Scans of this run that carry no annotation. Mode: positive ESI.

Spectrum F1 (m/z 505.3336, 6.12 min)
m/z 505.334 : 1000, 456.982 : 27, 419.271 : 30, 390.991 : 28, 329.258 : 34, 324.314 : 27, 311.161 : 30, 310.866 : 32, 304.222 : 26, 262.846 : 27, 259.028 : 26, 195.082 : 27, 152.113 : 29, 140.145 : 26.

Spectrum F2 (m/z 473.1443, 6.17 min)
m/z 473.143 : 1000, 430.352 : 96, 417.083 : 119, 411.186 : 87, 409.171 : 266, 313.145 : 96, 309.120 : 93, 298.136 : 86, 297.199 : 130, 266.978 : 100, 250.179 : 98, 193.033 : 91, 165.918 : 88, 124.111 : 88.

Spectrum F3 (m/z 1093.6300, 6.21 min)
m/z 1093.626 : 186, 850.526 : 153, 849.521 : 253, 829.433 : 106, 828.431 : 330, 827.428 : 1000, 584.325 : 193, 583.321 : 383, 456.269 : 92, 455.264 : 188, 373.171 : 147, 364.255 : 97, 342.178 : 139, 267.205 : 116.

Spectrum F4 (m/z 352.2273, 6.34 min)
m/z 352.223 : 1000, 350.271 : 153, 331.218 : 115, 316.044 : 115, 289.949 : 115, 206.224 : 115, 204.173 : 613, 149.057 : 117, 148.119 : 130, 127.006 : 109, 124.009 : 121, 119.054 : 109, 107.051 : 133, 77.045 : 123.

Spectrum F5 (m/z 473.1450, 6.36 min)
m/z 473.145 : 654, 427.181 : 42, 417.086 : 47, 411.171 : 44, 410.176 : 179, 409.173 : 1000, 409.088 : 49, 344.858 : 43, 323.227 : 33, 322.862 : 36, 268.116 : 33, 252.179 : 40, 250.185 : 35, 191.135 : 36.

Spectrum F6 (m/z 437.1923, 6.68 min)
m/z 437.194 : 1000, 395.315 : 156, 323.169 : 154, 303.117 : 154, 295.235 : 559, 278.209 : 164, 264.202 : 154, 263.188 : 216, 203.167 : 224, 196.169 : 310, 181.160 : 152, 180.162 : 666, 136.922 : 212, 86.090 : 164.

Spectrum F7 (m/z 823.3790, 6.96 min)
m/z 439.205 : 75, 438.196 : 327, 437.192 : 1000, 410.175 : 60, 409.172 : 145, 303.119 : 80.

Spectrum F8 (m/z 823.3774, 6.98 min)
m/z 684.532 : 66, 482.967 : 67, 439.196 : 107, 438.196 : 361, 437.263 : 78, 437.192 : 1000, 436.048 : 62, 409.171 : 101, 393.191 : 65, 382.088 : 67, 363.933 : 78, 210.147 : 68, 205.055 : 62, 203.054 : 109.

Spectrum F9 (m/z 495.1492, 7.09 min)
m/z 439.200 : 129, 438.198 : 170, 437.191 : 1000, 320.213 : 73, 303.120 : 94, 242.157 : 78, 190.931 : 74, 179.180 : 84, 166.043 : 85, 151.046 : 76, 136.924 : 73, 116.968 : 76, 98.981 : 80, 92.051 : 75.

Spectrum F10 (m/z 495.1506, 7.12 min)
m/z 439.201 : 95, 438.195 : 422, 437.191 : 1000, 383.200 : 98, 379.198 : 95, 320.082 : 102, 278.222 : 105, 262.234 : 99, 253.194 : 104, 195.043 : 101, 177.010 : 104, 175.029 : 93, 156.999 : 96, 98.100 : 105.

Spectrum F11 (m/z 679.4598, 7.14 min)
m/z 679.459 : 1000, 624.272 : 60, 622.043 : 77, 578.078 : 58, 438.207 : 59, 437.198 : 76, 417.081 : 63, 337.096 : 59, 331.141 : 56, 316.864 : 56, 246.024 : 66, 183.148 : 56, 182.168 : 82, 80.947 : 68.

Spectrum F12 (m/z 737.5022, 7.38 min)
m/z 737.503 : 1000, 735.433 : 61, 629.687 : 62, 517.020 : 67, 481.749 : 59, 403.092 : 57, 401.732 : 66, 331.130 : 67, 329.223 : 63, 310.257 : 70, 253.884 : 58, 133.089 : 62, 99.989 : 69, 89.058 : 72.

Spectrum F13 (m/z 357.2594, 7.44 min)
m/z 357.260 : 1000, 330.208 : 82, 297.296 : 87, 296.294 : 152, 288.927 : 81, 273.001 : 96, 261.070 : 87, 211.985 : 87, 181.126 : 92, 167.936 : 84, 136.109 : 91, 105.073 : 91, 95.033 : 86, 83.051 : 96.

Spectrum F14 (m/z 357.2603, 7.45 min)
m/z 357.258 : 1000, 297.091 : 81, 296.295 : 110, 288.988 : 85, 255.210 : 79, 244.181 : 78, 229.176 : 79, 200.084 : 80, 183.092 : 78, 169.100 : 81, 153.088 : 81, 152.143 : 75, 121.106 : 84, 107.086 : 76.

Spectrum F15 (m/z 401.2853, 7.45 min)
m/z 401.285 : 1000, 318.111 : 66, 296.295 : 81, 283.955 : 87, 273.251 : 72, 270.253 : 69, 262.173 : 69, 244.138 : 69, 216.097 : 86, 176.065 : 64, 142.123 : 89, 133.967 : 107, 105.069 : 72, 85.111 : 75.

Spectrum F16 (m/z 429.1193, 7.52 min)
m/z 427.364 : 146, 427.138 : 191, 411.362 : 112, 387.141 : 138, 372.163 : 478, 371.160 : 1000, 329.991 : 106, 217.138 : 106, 208.173 : 104, 205.092 : 106, 162.994 : 112, 154.025 : 108, 130.083 : 104, 115.082 : 109.

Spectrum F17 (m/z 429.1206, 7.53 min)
m/z 423.172 : 103, 389.172 : 110, 373.157 : 125, 372.161 : 418, 371.160 : 1000, 316.914 : 96, 221.073 : 131, 206.190 : 96, 181.128 : 115, 172.107 : 119, 171.050 : 101, 167.105 : 96, 133.068 : 96, 80.054 : 99.

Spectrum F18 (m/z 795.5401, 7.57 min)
m/z 795.542 : 1000, 670.994 : 63, 459.127 : 57, 442.251 : 71, 422.281 : 66, 372.965 : 59, 371.160 : 88, 334.241 : 54, 317.222 : 76, 282.740 : 54, 137.001 : 54, 133.084 : 101, 117.091 : 54, 80.951 : 54.

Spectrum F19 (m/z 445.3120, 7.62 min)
m/z 445.311 : 1000, 358.150 : 85, 353.224 : 85, 311.140 : 85, 281.105 : 99, 268.152 : 84, 249.177 : 89, 241.904 : 87, 231.115 : 107, 179.074 : 82, 176.065 : 128, 166.120 : 89, 159.094 : 91, 158.973 : 87.

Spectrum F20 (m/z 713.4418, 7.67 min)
m/z 713.443 : 1000, 710.477 : 46, 653.046 : 34, 485.254 : 32, 393.030 : 33, 344.207 : 31, 337.275 : 32, 322.252 : 34, 155.070 : 32, 149.092 : 34, 149.025 : 30, 142.938 : 33, 136.040 : 33, 132.102 : 34.

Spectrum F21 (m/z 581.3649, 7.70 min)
m/z 581.363 : 1000, 448.131 : 65, 446.252 : 68, 439.333 : 91, 288.255 : 71, 250.015 : 77, 230.113 : 69, 220.098 : 65, 209.204 : 64, 166.918 : 66, 137.090 : 72, 133.088 : 63, 133.063 : 65, 96.080 : 71.

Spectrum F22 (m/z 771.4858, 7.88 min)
m/z 771.485 : 1000, 752.511 : 12, 751.515 : 17, 685.383 : 14, 592.162 : 13, 291.229 : 16, 273.222 : 15, 247.204 : 16, 216.935 : 13, 195.009 : 16, 168.106 : 17, 147.080 : 12, 108.877 : 12, 89.061 : 14.

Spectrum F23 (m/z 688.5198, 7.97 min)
m/z 688.515 : 130, 685.428 : 159, 505.307 : 137, 504.310 : 208, 503.305 : 302, 265.168 : 205, 221.136 : 270, 178.111 : 124, 177.110 : 1000, 162.064 : 115, 133.086 : 981, 131.070 : 208, 91.068 : 125, 89.062 : 560.

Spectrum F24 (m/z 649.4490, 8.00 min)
m/z 649.451 : 1000, 635.295 : 100, 597.245 : 103, 597.238 : 89, 579.227 : 301, 525.177 : 88, 523.169 : 114, 393.079 : 81, 356.152 : 68, 337.016 : 140, 262.225 : 73, 205.166 : 74, 145.118 : 64, 140.064 : 62.

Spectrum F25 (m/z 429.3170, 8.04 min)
m/z 429.317 : 1000, 427.391 : 74, 381.391 : 226, 380.391 : 254, 271.161 : 62, 214.982 : 66, 195.099 : 63, 191.072 : 66, 187.147 : 69, 158.095 : 63, 125.114 : 62, 117.054 : 63, 114.090 : 61, 112.132 : 70.

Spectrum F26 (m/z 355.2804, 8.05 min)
m/z 355.281 : 1000, 340.221 : 91, 321.243 : 82, 267.749 : 81, 249.073 : 81, 230.145 : 140, 209.126 : 87, 200.929 : 77, 172.089 : 78, 148.090 : 102, 131.050 : 99, 106.872 : 101, 102.049 : 137, 95.048 : 98.

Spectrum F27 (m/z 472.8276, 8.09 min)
m/z 419.218 : 141, 289.166 : 168, 283.178 : 189, 221.143 : 210, 217.110 : 192, 210.119 : 159, 177.114 : 760, 165.092 : 212, 158.119 : 238, 134.088 : 206, 133.086 : 1000, 121.064 : 189, 117.093 : 233, 89.063 : 312.

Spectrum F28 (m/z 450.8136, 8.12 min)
m/z 419.223 : 382, 393.212 : 407, 349.186 : 315, 287.142 : 462, 222.903 : 319, 199.135 : 386, 177.109 : 1000, 175.093 : 399, 144.080 : 466, 138.053 : 353, 133.086 : 941, 122.062 : 319, 111.077 : 340, 89.061 : 748.

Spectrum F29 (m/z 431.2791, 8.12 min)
m/z 431.280 : 1000, 413.342 : 148, 393.204 : 248, 375.201 : 263, 361.200 : 144, 265.218 : 142, 221.146 : 253, 176.064 : 150, 166.089 : 158, 150.088 : 138, 133.088 : 318, 133.064 : 185, 112.113 : 158, 89.064 : 172.

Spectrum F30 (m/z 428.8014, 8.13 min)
m/z 393.199 : 169, 381.391 : 509, 380.387 : 1000, 362.376 : 147, 334.190 : 154, 289.159 : 154, 272.916 : 175, 177.109 : 160, 164.158 : 149, 137.132 : 199, 133.086 : 329, 133.063 : 214, 120.080 : 141, 89.062 : 147.

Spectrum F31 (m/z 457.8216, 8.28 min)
m/z 437.233 : 831, 414.368 : 1000, 331.166 : 581, 325.311 : 608, 252.135 : 493, 228.217 : 521, 217.106 : 683, 177.111 : 959, 174.148 : 757, 144.064 : 574, 133.086 : 1000, 103.055 : 581, 100.993 : 567, 93.061 : 500.

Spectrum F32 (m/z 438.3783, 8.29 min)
m/z 393.389 : 569, 366.787 : 560, 355.171 : 624, 307.326 : 587, 305.048 : 532, 216.015 : 605, 200.943 : 560, 195.063 : 560, 178.112 : 624, 159.096 : 532, 143.030 : 615, 133.089 : 1000, 102.069 : 550, 89.072 : 587.

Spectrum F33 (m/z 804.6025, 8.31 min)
m/z 804.605 : 274, 593.365 : 79, 592.365 : 202, 591.356 : 235, 547.327 : 72, 265.164 : 71, 222.139 : 73, 221.138 : 155, 178.118 : 100, 177.112 : 584, 175.093 : 108, 133.086 : 1000, 106.966 : 62, 89.063 : 291.

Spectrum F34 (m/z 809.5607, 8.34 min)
m/z 809.557 : 1000, 739.439 : 210, 575.682 : 134, 557.258 : 118, 529.320 : 125, 523.509 : 134, 509.553 : 130, 475.235 : 213, 335.220 : 129, 276.203 : 121, 230.859 : 121, 217.083 : 127, 123.090 : 145, 90.063 : 143.

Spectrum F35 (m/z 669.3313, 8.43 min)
m/z 669.332 : 577, 614.272 : 227, 613.268 : 646, 558.208 : 105, 557.207 : 292, 370.184 : 185, 369.182 : 1000, 314.123 : 89, 313.119 : 397, 283.110 : 198, 245.095 : 105, 227.046 : 136, 189.031 : 174, 181.026 : 584.

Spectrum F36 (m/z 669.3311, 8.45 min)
m/z 669.331 : 545, 637.303 : 180, 614.270 : 217, 613.264 : 698, 558.208 : 150, 557.207 : 301, 370.185 : 354, 369.182 : 1000, 313.118 : 339, 283.110 : 145, 245.097 : 170, 227.043 : 165, 189.030 : 208, 181.026 : 767.

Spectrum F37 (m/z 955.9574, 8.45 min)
m/z 640.327 : 24, 639.312 : 109, 638.308 : 348, 637.305 : 1000, 583.248 : 59, 582.245 : 321, 581.242 : 764, 526.188 : 31, 525.179 : 155, 469.116 : 28, 393.086 : 142, 337.024 : 51, 317.091 : 24, 147.116 : 24.

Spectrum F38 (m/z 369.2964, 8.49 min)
m/z 369.297 : 1000, 324.330 : 95, 163.148 : 96, 161.133 : 130, 159.119 : 120, 149.132 : 121, 147.117 : 208, 145.101 : 99, 135.114 : 130, 133.102 : 193, 109.100 : 190, 107.087 : 149, 93.072 : 108, 91.057 : 146.

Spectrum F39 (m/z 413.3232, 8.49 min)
m/z 413.322 : 1000, 396.417 : 57, 358.222 : 56, 346.835 : 63, 261.157 : 49, 242.838 : 48, 232.111 : 66, 206.150 : 55, 169.090 : 50, 156.166 : 63, 155.120 : 48, 131.073 : 59, 119.100 : 52, 95.087 : 57.

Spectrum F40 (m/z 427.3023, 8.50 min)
m/z 427.302 : 1000, 425.282 : 72, 356.257 : 48, 349.108 : 48, 321.076 : 48, 233.977 : 50, 214.184 : 46, 184.888 : 64, 165.038 : 45, 157.112 : 42, 114.092 : 51, 111.013 : 43, 91.054 : 46, 81.072 : 49.

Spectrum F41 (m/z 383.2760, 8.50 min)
m/z 383.275 : 1000, 381.335 : 137, 340.236 : 108, 319.787 : 96, 314.957 : 98, 314.287 : 94, 283.279 : 118, 250.179 : 103, 200.146 : 94, 193.159 : 98, 181.035 : 111, 175.146 : 152, 143.087 : 101, 134.065 : 98.

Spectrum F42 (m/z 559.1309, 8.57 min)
m/z 559.133 : 736, 358.070 : 193, 357.067 : 241, 356.072 : 186, 302.215 : 184, 301.210 : 1000, 301.058 : 260, 288.007 : 164, 287.010 : 132, 283.051 : 126, 227.040 : 145, 226.048 : 142, 225.059 : 164, 130.063 : 121.

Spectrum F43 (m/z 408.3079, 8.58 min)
m/z 266.172 : 168, 251.183 : 130, 250.177 : 1000, 248.160 : 84, 236.159 : 97, 221.173 : 165, 206.151 : 220, 192.137 : 188, 179.125 : 97, 178.120 : 263, 164.106 : 174, 150.089 : 122, 136.075 : 114, 94.028 : 80.

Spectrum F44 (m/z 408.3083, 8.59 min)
m/z 250.177 : 1000, 248.160 : 78, 236.162 : 129, 221.173 : 112, 207.155 : 98, 206.152 : 228, 192.137 : 165, 178.122 : 276, 164.105 : 317, 152.070 : 89, 150.090 : 108, 136.075 : 124, 108.043 : 103, 94.027 : 150.

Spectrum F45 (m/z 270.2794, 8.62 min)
m/z 270.279 : 1000, 254.252 : 73, 252.209 : 75, 231.134 : 89, 230.140 : 101, 200.090 : 79, 182.090 : 77, 160.091 : 86, 159.152 : 78, 116.028 : 72, 113.099 : 71, 91.058 : 74, 86.060 : 100, 83.088 : 74.

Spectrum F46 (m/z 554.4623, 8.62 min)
m/z 554.458 : 425, 552.494 : 520, 551.631 : 700, 530.840 : 395, 530.341 : 465, 506.532 : 530, 493.402 : 490, 327.203 : 965, 299.064 : 435, 207.027 : 505, 177.113 : 690, 133.088 : 1000, 125.136 : 460, 106.087 : 485.

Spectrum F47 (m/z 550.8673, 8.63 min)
m/z 537.425 : 626, 531.325 : 524, 530.353 : 705, 475.285 : 554, 341.196 : 421, 327.205 : 410, 254.252 : 470, 223.068 : 578, 144.085 : 506, 141.094 : 416, 133.061 : 554, 125.087 : 500, 87.045 : 1000, 77.055 : 644.

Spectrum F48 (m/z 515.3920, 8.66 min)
m/z 515.390 : 1000, 513.503 : 60, 512.512 : 90, 343.021 : 57, 313.268 : 98, 283.264 : 367, 257.266 : 77, 256.262 : 143, 250.743 : 57, 246.227 : 56, 184.886 : 66, 158.118 : 64, 140.072 : 55, 103.040 : 63.

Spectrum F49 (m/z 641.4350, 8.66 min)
m/z 641.435 : 1000, 639.351 : 50, 587.560 : 50, 582.286 : 73, 505.331 : 88, 429.283 : 75, 416.360 : 49, 389.255 : 78, 354.184 : 65, 350.224 : 50, 233.179 : 79, 219.172 : 50, 144.076 : 55, 117.094 : 71.

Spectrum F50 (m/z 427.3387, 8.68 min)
m/z 427.338 : 1000, 425.210 : 97, 385.231 : 56, 378.743 : 60, 313.252 : 69, 272.772 : 55, 244.207 : 63, 236.239 : 61, 212.124 : 73, 209.078 : 57, 175.056 : 64, 163.146 : 57, 126.978 : 61, 64.984 : 69.

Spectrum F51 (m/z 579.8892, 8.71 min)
m/z 559.866 : 332, 559.369 : 844, 533.322 : 521, 417.244 : 231, 381.297 : 971, 360.212 : 225, 341.194 : 309, 336.280 : 280, 313.203 : 306, 230.118 : 238, 203.122 : 251, 197.087 : 234, 137.109 : 225, 87.047 : 1000.

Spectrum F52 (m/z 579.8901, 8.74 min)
m/z 577.352 : 458, 576.564 : 451, 559.357 : 648, 515.315 : 648, 381.295 : 880, 291.080 : 507, 261.169 : 458, 182.891 : 451, 177.112 : 514, 119.087 : 472, 117.096 : 437, 113.057 : 451, 99.081 : 514, 87.047 : 1000.

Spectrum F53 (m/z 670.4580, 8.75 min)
m/z 670.457 : 1000, 651.369 : 25, 622.030 : 48, 389.248 : 27, 331.209 : 27, 255.157 : 38, 233.175 : 41, 175.130 : 29, 159.142 : 25, 158.131 : 28, 133.086 : 28, 117.093 : 69, 97.067 : 29, 87.047 : 26.

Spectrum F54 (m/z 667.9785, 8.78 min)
m/z 623.027 : 185, 622.029 : 1000, 429.283 : 293, 371.238 : 265, 331.208 : 173, 313.201 : 265, 291.212 : 189, 234.178 : 247, 233.173 : 179, 175.133 : 263, 133.086 : 357, 117.094 : 384, 115.077 : 223, 52.047 : 199.

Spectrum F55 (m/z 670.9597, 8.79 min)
m/z 670.958 : 1000, 669.453 : 284, 646.416 : 75, 604.413 : 77, 561.416 : 75, 545.373 : 77, 429.278 : 95, 331.211 : 88, 255.227 : 90, 233.179 : 97, 184.885 : 85, 175.135 : 131, 117.093 : 118, 80.951 : 86.

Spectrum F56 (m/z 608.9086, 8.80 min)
m/z 589.376 : 161, 588.885 : 213, 588.382 : 700, 533.330 : 228, 475.289 : 170, 457.276 : 193, 399.230 : 172, 341.195 : 184, 282.275 : 244, 233.172 : 175, 177.109 : 165, 133.089 : 165, 117.091 : 174, 87.047 : 1000.

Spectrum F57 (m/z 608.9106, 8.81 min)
m/z 589.393 : 333, 588.892 : 459, 588.384 : 693, 546.026 : 204, 534.333 : 239, 417.243 : 258, 371.237 : 248, 341.189 : 253, 310.306 : 255, 262.168 : 255, 233.169 : 199, 145.087 : 262, 139.076 : 260, 87.046 : 1000.

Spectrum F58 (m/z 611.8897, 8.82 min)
m/z 611.890 : 1000, 609.335 : 151, 589.392 : 98, 588.886 : 147, 588.382 : 158, 565.580 : 73, 565.373 : 77, 559.857 : 77, 417.235 : 77, 359.198 : 61, 282.310 : 51, 255.154 : 69, 203.123 : 108, 87.046 : 206.

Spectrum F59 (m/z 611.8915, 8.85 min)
m/z 611.890 : 1000, 609.545 : 330, 609.339 : 796, 588.391 : 291, 442.336 : 386, 387.248 : 272, 356.073 : 425, 355.070 : 463, 299.057 : 261, 286.008 : 270, 282.280 : 295, 223.070 : 293, 141.035 : 249, 87.045 : 435.

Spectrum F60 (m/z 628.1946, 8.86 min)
m/z 429.088 : 136, 360.028 : 153, 359.028 : 213, 357.066 : 233, 356.071 : 404, 355.070 : 1000, 300.063 : 258, 299.062 : 422, 286.014 : 174, 285.012 : 540, 281.050 : 277, 267.000 : 153, 225.043 : 338, 223.063 : 638.

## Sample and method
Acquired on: maxis
Preparation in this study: Untargeted reversed-phase C18 HRLC-MS/MS on a Bruker maxis instrument.
Run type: medium control
Medium: RPMI
Study: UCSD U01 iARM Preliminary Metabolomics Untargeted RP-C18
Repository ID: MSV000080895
